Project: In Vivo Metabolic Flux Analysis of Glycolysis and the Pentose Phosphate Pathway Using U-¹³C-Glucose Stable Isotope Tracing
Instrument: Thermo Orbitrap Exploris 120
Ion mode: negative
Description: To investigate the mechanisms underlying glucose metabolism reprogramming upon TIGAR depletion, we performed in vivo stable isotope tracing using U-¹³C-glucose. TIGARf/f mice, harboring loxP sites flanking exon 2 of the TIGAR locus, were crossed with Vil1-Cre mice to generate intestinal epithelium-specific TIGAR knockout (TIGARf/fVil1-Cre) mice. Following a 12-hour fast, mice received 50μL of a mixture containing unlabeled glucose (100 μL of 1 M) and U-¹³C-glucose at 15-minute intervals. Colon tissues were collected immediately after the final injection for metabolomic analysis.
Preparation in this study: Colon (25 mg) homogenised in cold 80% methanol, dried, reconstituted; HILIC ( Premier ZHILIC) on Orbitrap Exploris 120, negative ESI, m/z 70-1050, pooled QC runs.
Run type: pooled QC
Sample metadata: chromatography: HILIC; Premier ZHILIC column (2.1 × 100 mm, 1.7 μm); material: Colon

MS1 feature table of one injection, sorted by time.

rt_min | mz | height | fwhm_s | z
1.43 | 445.9478 | 4.8e4 | 2 | -
1.43 | 503.4700 | 4.7e4 | 2 | -
1.43 | 453.9354 | 4.7e4 | 2 | 2
1.43 | 618.9243 | 4.4e4 | 2 | 1
1.43 | 467.1740 | 4.4e4 | 6 | -
1.43 | 514.4623 | 4.4e4 | 2 | 2
1.43 | 829.9777 | 4.3e4 | 2 | -
1.43 | 747.1450 | 4.2e4 | 2 | 1
1.43 | 532.9416 | 4.2e4 | 2 | -
1.43 | 644.0238 | 4.2e4 | 2 | -
1.43 | 813.0066 | 4.0e4 | 2 | -
1.43 | 513.9631 | 4.0e4 | 2 | -
1.43 | 421.1138 | 4.0e4 | 4 | -
1.43 | 550.9129 | 3.9e4 | 2 | -
1.43 | 852.9600 | 3.9e4 | 2 | -
1.43 | 572.1536 | 3.9e4 | 3 | -
1.43 | 640.9864 | 3.9e4 | 4 | -
1.43 | 513.3096 | 3.8e4 | 8 | -
1.43 | 874.2774 | 3.7e4 | 3 | -
1.43 | 406.4920 | 3.7e4 | 2 | -
1.43 | 451.0722 | 3.6e4 | 2 | -
1.43 | 891.2509 | 3.4e4 | 3 | 1
1.43 | 851.9614 | 3.3e4 | 2 | -
1.43 | 545.0170 | 3.3e4 | 3 | -
1.43 | 550.4150 | 3.2e4 | 2 | -
1.43 | 511.4586 | 3.1e4 | 2 | -
1.44 | 615.3149 | 1.0e5 | 7 | 1
1.44 | 569.2757 | 8.8e4 | 7 | -
1.44 | 551.2684 | 8.5e4 | 4 | 1
1.44 | 519.9453 | 8.1e4 | 2 | -
1.44 | 409.9902 | 8.1e4 | 3 | 1
1.44 | 442.9443 | 7.5e4 | 2 | -
1.44 | 522.4504 | 7.3e4 | 2 | -
1.44 | 443.4436 | 7.1e4 | 2 | 2
1.44 | 540.2943 | 7.1e4 | 23 | -
1.44 | 485.2792 | 6.6e4 | 9 | 1
1.44 | 634.0026 | 6.5e4 | 2 | 1
1.44 | 530.9362 | 6.4e4 | 2 | -
1.44 | 417.9828 | 6.3e4 | 2 | 2
1.44 | 504.9475 | 6.2e4 | 4 | -
1.44 | 417.4835 | 5.8e4 | 2 | -
1.44 | 446.9471 | 5.7e4 | 2 | -
1.44 | 469.9988 | 5.6e4 | 3 | -
1.44 | 731.1707 | 5.4e4 | 2 | 1
1.44 | 530.4375 | 5.0e4 | 2 | -
1.44 | 446.4478 | 5.0e4 | 2 | -
1.44 | 639.9880 | 4.9e4 | 3 | -
1.44 | 539.4225 | 4.7e4 | 2 | -
1.44 | 633.0035 | 4.4e4 | 3 | -
1.44 | 539.9170 | 4.2e4 | 2 | 2
1.44 | 541.4293 | 3.9e4 | 2 | -
1.44 | 617.9254 | 3.9e4 | 2 | 2
1.44 | 505.9451 | 3.7e4 | 4 | -
1.44 | 583.3249 | 3.6e4 | 8 | -
1.44 | 739.2384 | 3.5e4 | 3 | -
1.44 | 421.2622 | 3.5e4 | 7 | -
1.44 | 578.9689 | 3.5e4 | 3 | -
1.44 | 428.9747 | 3.2e4 | 2 | -
1.44 | 716.9210 | 3.1e4 | 2 | -
1.44 | 557.9854 | 3.0e4 | 3 | -
1.44 | 503.9491 | 6.8e4 | 3 | -
1.44 | 447.9457 | 6.0e4 | 2 | -
1.44 | 471.2423 | 5.9e4 | 8 | -
1.44 | 431.9722 | 4.2e4 | 3 | -
1.44 | 423.2753 | 3.4e4 | 3 | -
1.44 | 540.9145 | 3.4e4 | 2 | -
1.44 | 430.9741 | 3.2e4 | 3 | -
1.44 | 599.9375 | 3.1e4 | 2 | -
1.45 | 428.9299 | 3.6e4 | 2 | -
1.45 | 427.9314 | 3.2e4 | 2 | -
1.45 | 409.9612 | 3.0e4 | 5 | -
1.46 | 464.8962 | 3.2e4 | 2 | 1
1.48 | 466.8567 | 4.0e4 | 6 | -
1.50 | 465.8588 | 3.6e4 | 7 | -
1.53 | 447.9025 | 3.3e4 | 7 | -
1.53 | 448.9006 | 3.1e4 | 6 | -
1.55 | 594.3384 | 3.1e4 | 16 | -
1.58 | 557.3211 | 6.2e4 | 3 | 1
1.58 | 585.3526 | 6.1e4 | 3 | 1
1.58 | 644.2130 | 6.0e4 | 3 | 1
1.58 | 643.2145 | 5.7e4 | 3 | -
1.58 | 609.2783 | 3.6e4 | 3 | 1
1.58 | 625.2522 | 3.3e4 | 3 | 1
1.62 | 593.3349 | 7.3e4 | 14 | -
1.63 | 400.0356 | 4.4e4 | 3 | 1
1.63 | 424.0801 | 3.6e4 | 3 | 1
1.65 | 466.9079 | 3.2e4 | 12 | 1
1.70 | 410.9182 | 3.6e4 | 3 | -
1.77 | 564.8429 | 3.2e4 | 12 | -
1.77 | 393.9629 | 5.7e4 | 8 | -
1.77 | 448.9006 | 4.3e4 | 12 | -
1.78 | 447.9027 | 4.6e4 | 12 | -
1.78 | 406.8894 | 3.5e4 | 13 | -
1.79 | 411.9356 | 5.3e4 | 9 | -
1.79 | 405.8915 | 3.5e4 | 12 | -
1.79 | 412.9340 | 4.4e4 | 9 | -
1.81 | 571.1262 | 3.8e4 | 2 | 1
1.82 | 419.9383 | 2.0e5 | 2 | -
1.82 | 418.9403 | 1.4e5 | 2 | -
1.82 | 546.9896 | 1.4e5 | 2 | 1
1.82 | 420.9366 | 1.2e5 | 2 | -
1.82 | 445.9593 | 1.1e5 | 2 | 1
1.82 | 421.9350 | 8.4e4 | 2 | -
1.82 | 558.1911 | 5.3e4 | 2 | 1
1.82 | 422.9325 | 3.6e4 | 2 | -
1.84 | 407.9460 | 8.6e4 | 3 | 1
1.84 | 431.9902 | 5.6e4 | 3 | -
1.84 | 534.9967 | 4.4e4 | 3 | -
1.84 | 430.9923 | 4.0e4 | 3 | -
1.84 | 486.9741 | 3.9e4 | 3 | -
1.84 | 535.9961 | 3.4e4 | 2 | -
1.85 | 524.0031 | 2.1e5 | 2 | 1
1.85 | 523.0052 | 1.1e5 | 2 | -
1.85 | 475.9808 | 5.3e4 | 3 | -
1.85 | 474.9826 | 4.8e4 | 2 | -
1.85 | 651.1461 | 3.6e4 | 3 | 1
1.85 | 695.1365 | 3.4e4 | 3 | -
1.86 | 419.0005 | 2.4e5 | 3 | -
1.86 | 511.0129 | 1.5e5 | 2 | -
1.86 | 395.9537 | 1.2e5 | 3 | 1
1.86 | 463.9881 | 9.6e4 | 3 | 1
1.86 | 441.9808 | 9.4e4 | 3 | -
1.86 | 743.1583 | 7.8e4 | 3 | 1
1.86 | 401.0275 | 7.7e4 | 3 | 1
1.86 | 533.9931 | 7.1e4 | 3 | -
1.86 | 549.9672 | 5.5e4 | 3 | -
1.86 | 462.9903 | 5.4e4 | 3 | -
1.86 | 476.9158 | 4.2e4 | 3 | -
1.86 | 475.9180 | 4.1e4 | 3 | -
1.86 | 422.9729 | 3.5e4 | 3 | -
1.86 | 440.9829 | 3.4e4 | 3 | -
1.86 | 409.9763 | 3.4e4 | 4 | 1
1.86 | 417.1814 | 3.3e4 | 3 | 1
1.86 | 485.9719 | 3.1e4 | 3 | -
1.87 | 444.9248 | 5.8e4 | 4 | 1
1.87 | 457.9554 | 5.2e4 | 3 | 1
1.87 | 443.9268 | 4.6e4 | 4 | -
1.87 | 425.9537 | 5.1e4 | 5 | -
1.93 | 527.9474 | 4.3e4 | 6 | -
1.94 | 393.0453 | 1.2e5 | 5 | 1
1.94 | 453.0574 | 8.6e4 | 5 | -
1.94 | 528.9458 | 3.6e4 | 5 | -
1.94 | 406.9918 | 3.6e4 | 5 | -
1.95 | 412.0068 | 2.1e5 | 5 | 1
1.95 | 471.0300 | 1.9e5 | 5 | -
1.95 | 500.0232 | 1.2e5 | 4 | 1
1.95 | 970.1488 | 1.1e5 | 4 | 1
1.95 | 411.0089 | 1.1e5 | 4 | -
1.95 | 499.0254 | 1.1e5 | 4 | -
1.95 | 986.1235 | 1.0e5 | 4 | 1
1.95 | 702.0694 | 1.0e5 | 4 | -
1.95 | 883.1341 | 9.1e4 | 4 | 1
1.95 | 718.0434 | 7.4e4 | 4 | 1
1.95 | 469.1002 | 6.8e4 | 4 | -
1.95 | 465.0746 | 6.8e4 | 4 | -
1.95 | 1005.0865 | 6.6e4 | 4 | 1
1.95 | 985.1259 | 6.6e4 | 4 | -
1.95 | 1016.1734 | 6.3e4 | 4 | 2
1.95 | 897.1152 | 5.9e4 | 4 | -
1.95 | 737.0070 | 5.7e4 | 5 | 1
1.95 | 745.5896 | 5.4e4 | 4 | -
1.95 | 762.0786 | 5.2e4 | 4 | 1
1.95 | 1004.0885 | 5.1e4 | 4 | -
1.95 | 790.0863 | 4.9e4 | 3 | -
1.95 | 699.0815 | 4.7e4 | 4 | -
1.95 | 806.0576 | 4.6e4 | 3 | 1
1.95 | 1033.1468 | 4.4e4 | 3 | 1
1.95 | 789.0915 | 4.1e4 | 3 | -
1.95 | 1008.1033 | 4.1e4 | 4 | -
1.95 | 481.0519 | 3.9e4 | 4 | -
1.95 | 908.0988 | 3.8e4 | 3 | 2
1.95 | 805.0604 | 3.8e4 | 4 | -
1.95 | 717.0449 | 3.6e4 | 5 | -
1.95 | 799.5869 | 3.5e4 | 3 | 2
1.95 | 771.1140 | 3.4e4 | 3 | -
1.95 | 934.0801 | 3.4e4 | 4 | 1
1.95 | 690.0447 | 3.4e4 | 4 | -
1.95 | 738.1011 | 3.4e4 | 4 | -
1.95 | 446.0345 | 3.4e4 | 6 | -
1.95 | 855.1722 | 3.3e4 | 3 | -
1.95 | 918.5809 | 3.3e4 | 4 | -
1.95 | 766.3007 | 3.2e4 | 4 | -
1.95 | 967.1525 | 3.1e4 | 3 | 1
1.95 | 809.0715 | 3.0e4 | 4 | 2
1.95 | 944.1430 | 3.0e4 | 4 | -
1.95 | 679.0893 | 3.6e5 | 3 | -
1.95 | 680.0887 | 3.2e5 | 3 | 1
1.95 | 863.1714 | 2.9e5 | 4 | 1
1.95 | 645.1392 | 2.6e5 | 3 | 1
1.95 | 661.1167 | 2.6e5 | 3 | 1
1.95 | 1013.1709 | 1.8e5 | 3 | 2
1.95 | 870.6434 | 1.5e5 | 3 | 2
1.95 | 842.6791 | 1.3e5 | 3 | 2
1.95 | 969.1486 | 8.5e4 | 4 | -
1.95 | 1012.6715 | 8.2e4 | 3 | -
1.95 | 629.0267 | 8.0e4 | 5 | -
1.95 | 853.6713 | 7.5e4 | 3 | 2
1.95 | 993.1934 | 6.4e4 | 2 | -
1.95 | 647.9917 | 6.4e4 | 4 | -
1.95 | 648.9899 | 6.3e4 | 4 | 1
1.95 | 850.1665 | 5.9e4 | 3 | -
1.95 | 754.0717 | 5.8e4 | 3 | 2
1.95 | 655.0682 | 4.8e4 | 4 | -
1.95 | 899.6032 | 4.6e4 | 4 | 1
1.95 | 716.6266 | 4.3e4 | 4 | 2
1.95 | 701.0718 | 4.2e4 | 5 | -
1.95 | 711.0090 | 3.9e4 | 4 | -
1.95 | 935.1999 | 3.6e4 | 3 | 1
1.95 | 440.9286 | 3.6e4 | 6 | -
1.95 | 948.1704 | 3.5e4 | 3 | -
1.95 | 1021.6535 | 3.2e4 | 3 | -
1.95 | 778.0550 | 3.2e4 | 5 | -
1.95 | 959.1261 | 3.0e4 | 4 | -
1.95 | 898.6099 | 3.0e4 | 4 | -
1.96 | 614.0538 | 2.5e5 | 5 | 1
1.96 | 472.0282 | 2.2e5 | 5 | 1
1.96 | 628.0484 | 2.1e5 | 4 | 1
1.96 | 860.6529 | 2.0e5 | 3 | 1
1.96 | 847.1980 | 1.9e5 | 4 | 1
1.96 | 879.1361 | 1.9e5 | 4 | 2
1.96 | 993.6948 | 1.7e5 | 2 | 2
1.96 | 859.6535 | 1.7e5 | 3 | -
1.96 | 726.1128 | 1.4e5 | 3 | 2
1.96 | 683.1082 | 1.3e5 | 5 | 1
1.96 | 850.6679 | 1.1e5 | 3 | 2
1.96 | 725.6135 | 9.6e4 | 3 | -
1.96 | 1022.1520 | 9.4e4 | 3 | 2
1.96 | 878.6301 | 8.9e4 | 3 | -
1.96 | 667.1344 | 7.7e4 | 4 | 1
1.96 | 595.0688 | 7.6e4 | 4 | -
1.96 | 888.1112 | 7.0e4 | 3 | 2
1.96 | 875.3872 | 6.1e4 | 6 | 1
1.96 | 708.6392 | 5.8e4 | 3 | 2
1.96 | 951.1769 | 5.7e4 | 4 | 1
1.96 | 976.2211 | 5.5e4 | 3 | 2
1.96 | 869.6483 | 5.4e4 | 3 | 2
1.96 | 627.0509 | 5.3e4 | 4 | -
1.96 | 651.0949 | 5.2e4 | 4 | -
1.96 | 736.0076 | 5.0e4 | 4 | -
1.96 | 984.2094 | 5.0e4 | 2 | 2
1.96 | 845.1829 | 4.6e4 | 2 | -
1.96 | 597.0664 | 4.4e4 | 3 | -
1.96 | 405.9800 | 4.0e4 | 4 | -
1.96 | 635.0784 | 4.0e4 | 3 | -
1.96 | 933.6255 | 3.8e4 | 3 | 2
1.96 | 744.5901 | 3.7e4 | 4 | -
1.96 | 887.6138 | 3.6e4 | 3 | -
1.96 | 797.0251 | 3.6e4 | 4 | 1
1.96 | 656.0660 | 3.6e4 | 3 | 1
1.96 | 833.1947 | 3.6e4 | 2 | 2
1.96 | 896.1287 | 3.5e4 | 4 | -
1.96 | 947.1708 | 3.4e4 | 3 | -
1.96 | 1012.1715 | 3.4e4 | 2 | -
1.96 | 772.1188 | 3.1e4 | 3 | -
1.96 | 878.1307 | 3.0e4 | 2 | -
1.97 | 630.0251 | 2.5e5 | 5 | 1
1.97 | 633.1219 | 2.5e5 | 4 | 1
1.97 | 617.1444 | 2.1e5 | 4 | 1
1.97 | 882.1331 | 1.7e5 | 4 | -
1.97 | 898.1082 | 1.6e5 | 4 | 1
1.97 | 437.0781 | 1.3e5 | 5 | 1
1.97 | 613.0568 | 9.3e4 | 5 | -
1.97 | 916.0718 | 7.9e4 | 4 | -
1.97 | 745.0886 | 7.6e4 | 4 | 1
1.97 | 1003.6867 | 5.8e4 | 2 | 2
1.97 | 1033.6456 | 5.7e4 | 3 | 1
1.97 | 890.6184 | 5.6e4 | 4 | 2
1.97 | 941.1530 | 5.0e4 | 5 | -
1.97 | 1041.6352 | 4.7e4 | 3 | 2
1.97 | 750.0609 | 4.4e4 | 5 | 1
1.97 | 957.1262 | 4.3e4 | 4 | -
1.97 | 618.1785 | 4.2e4 | 3 | -
1.97 | 422.9651 | 4.0e4 | 6 | -
1.97 | 620.0309 | 4.0e4 | 4 | 2
1.97 | 882.6313 | 3.5e4 | 3 | -
1.97 | 1035.1477 | 3.3e4 | 3 | -
1.97 | 725.1137 | 3.1e4 | 3 | -
1.98 | 443.0352 | 3.3e5 | 6 | -
1.98 | 425.0626 | 2.0e5 | 6 | 1
1.98 | 409.0849 | 1.7e5 | 5 | 1
1.98 | 709.0110 | 1.6e5 | 5 | 1
1.98 | 445.0312 | 1.5e5 | 6 | -
1.98 | 708.0126 | 1.1e5 | 5 | -
1.98 | 917.0689 | 9.5e4 | 4 | 1
1.98 | 734.0836 | 7.5e4 | 5 | 1
1.98 | 736.6024 | 7.2e4 | 4 | 2
1.98 | 655.1110 | 6.4e4 | 5 | -
1.98 | 977.0906 | 6.2e4 | 5 | 1
1.98 | 504.2632 | 6.1e4 | 4 | 1
1.98 | 942.1511 | 4.9e4 | 5 | -
1.98 | 639.1396 | 4.8e4 | 5 | -
1.98 | 943.1493 | 4.8e4 | 4 | -
1.98 | 958.1239 | 4.5e4 | 5 | -
1.98 | 703.0695 | 4.3e4 | 4 | 1
1.98 | 920.0867 | 4.0e4 | 5 | 1
1.98 | 646.9933 | 3.9e4 | 5 | -
1.98 | 654.0680 | 3.6e4 | 4 | -
1.98 | 925.6397 | 3.0e4 | 4 | -
1.98 | 499.9531 | 1.3e5 | 7 | -
1.98 | 500.9511 | 1.1e5 | 7 | -
1.98 | 466.0166 | 6.0e4 | 4 | 1
1.98 | 501.9491 | 5.8e4 | 7 | -
1.98 | 494.0106 | 4.7e4 | 6 | -
1.98 | 976.0919 | 4.5e4 | 5 | -
1.98 | 498.9553 | 3.8e4 | 7 | -
1.98 | 419.0637 | 3.4e4 | 4 | -
1.98 | 707.0140 | 3.4e4 | 5 | -
1.98 | 671.0835 | 3.0e4 | 5 | -
1.99 | 542.0016 | 4.2e4 | 4 | -
1.99 | 656.9610 | 3.7e4 | 4 | 1
1.99 | 465.0190 | 3.4e4 | 7 | -
2.06 | 393.9629 | 7.6e4 | 14 | -
2.07 | 406.8896 | 3.3e4 | 8 | -
2.07 | 447.9026 | 3.4e4 | 7 | -
2.07 | 448.9006 | 3.4e4 | 8 | -
2.08 | 405.8918 | 3.2e4 | 7 | -
2.08 | 412.9338 | 4.0e4 | 17 | -
2.13 | 552.9609 | 5.0e4 | 5 | -
2.13 | 659.0176 | 4.0e4 | 4 | 1
2.13 | 537.1184 | 3.7e4 | 3 | 1
2.13 | 483.0444 | 3.0e4 | 5 | -
2.14 | 422.0451 | 3.5e5 | 3 | 1
2.14 | 551.1478 | 2.7e5 | 3 | 1
2.14 | 445.0917 | 2.1e5 | 3 | -
2.14 | 411.1412 | 1.3e5 | 3 | 1
2.14 | 405.2680 | 1.1e5 | 10 | 1
2.14 | 550.1496 | 1.0e5 | 3 | -
2.14 | 427.1187 | 8.8e4 | 3 | 1
2.14 | 528.0936 | 6.9e4 | 4 | 1
2.14 | 499.0213 | 5.6e4 | 5 | 1
2.14 | 421.0468 | 5.5e4 | 3 | -
2.14 | 633.1515 | 5.5e4 | 3 | 1
2.14 | 449.0647 | 5.0e4 | 3 | 1
2.14 | 490.1159 | 5.0e4 | 3 | 1
2.14 | 504.2637 | 4.0e4 | 5 | 1
2.14 | 516.9937 | 3.9e4 | 5 | -
2.14 | 509.1208 | 3.7e4 | 4 | 1
2.14 | 658.0191 | 3.6e4 | 4 | -
2.14 | 517.9919 | 3.5e4 | 5 | 1
2.14 | 604.0793 | 3.5e4 | 4 | 1
2.14 | 728.1072 | 3.5e4 | 3 | 1
2.14 | 622.0514 | 3.4e4 | 4 | -
2.14 | 527.0954 | 3.2e4 | 4 | -
2.14 | 493.9374 | 3.1e4 | 6 | 1
2.14 | 833.1657 | 3.0e4 | 3 | 1
2.14 | 493.1445 | 3.0e4 | 4 | 1
2.14 | 498.0231 | 3.0e4 | 5 | -
2.14 | 623.0474 | 3.0e4 | 4 | 1
2.15 | 553.9594 | 4.4e4 | 6 | -
2.22 | 432.2502 | 4.5e4 | 2 | 1
2.23 | 722.2341 | 7.1e4 | 2 | 1
2.23 | 721.2351 | 6.8e4 | 2 | -
2.23 | 435.3592 | 3.0e4 | 8 | 1
2.26 | 398.2658 | 1.2e5 | 4 | 1
2.27 | 414.2458 | 1.2e5 | 3 | 1
2.27 | 430.2234 | 9.5e4 | 3 | 1
2.27 | 482.1809 | 4.2e4 | 4 | -
2.27 | 602.2713 | 3.7e4 | 3 | -
2.27 | 845.5106 | 3.6e4 | 2 | 1
2.27 | 562.1681 | 3.3e4 | 3 | 1
2.27 | 728.2560 | 3.2e4 | 3 | 1
2.28 | 483.1788 | 1.3e5 | 3 | 1
2.28 | 531.1968 | 9.1e4 | 3 | 1
2.28 | 441.1524 | 5.4e4 | 4 | 1
2.28 | 530.1993 | 5.1e4 | 3 | -
2.28 | 828.4482 | 4.8e4 | 3 | 1
2.28 | 546.1731 | 4.7e4 | 3 | -
2.28 | 547.1717 | 4.6e4 | 3 | -
2.28 | 512.2249 | 4.0e4 | 3 | 1
2.28 | 496.2490 | 3.1e4 | 3 | 1
2.28 | 666.3264 | 3.0e4 | 3 | 1
2.28 | 452.1874 | 3.0e4 | 3 | 1
2.29 | 412.1049 | 9.6e4 | 6 | 1
2.29 | 697.2276 | 9.5e4 | 3 | 1
2.29 | 696.2295 | 7.5e4 | 3 | -
2.29 | 768.3009 | 7.2e4 | 3 | 1
2.29 | 460.1241 | 6.5e4 | 4 | 1
2.29 | 767.3038 | 4.8e4 | 3 | -
2.29 | 425.1754 | 4.4e4 | 4 | 1
2.29 | 757.3746 | 4.1e4 | 4 | 1
2.29 | 408.1311 | 3.9e4 | 3 | -
2.29 | 422.1465 | 3.9e4 | 3 | -
2.29 | 459.1258 | 3.7e4 | 5 | -
2.29 | 595.2528 | 3.0e4 | 3 | 1
2.30 | 473.2826 | 6.9e4 | 4 | 1
2.30 | 499.1837 | 4.4e4 | 3 | 1
2.31 | 504.2636 | 9.1e4 | 4 | 1
2.31 | 419.2465 | 3.8e4 | 4 | -
2.32 | 405.2681 | 1.3e5 | 7 | -
2.33 | 434.9950 | 3.6e4 | 2 | -
2.34 | 469.1008 | 8.1e4 | 6 | 1
2.35 | 451.0904 | 3.0e4 | 8 | -
2.36 | 488.0399 | 3.0e4 | 3 | 1
2.38 | 441.0205 | 3.1e4 | 3 | -
2.38 | 456.9941 | 3.0e4 | 3 | 1
2.39 | 442.1391 | 8.0e4 | 3 | 1
2.40 | 499.0568 | 3.2e4 | 3 | 1
2.41 | 409.0443 | 3.4e4 | 4 | 1
2.44 | 453.0427 | 3.7e4 | 3 | 1
2.45 | 479.9939 | 3.4e4 | 3 | 1
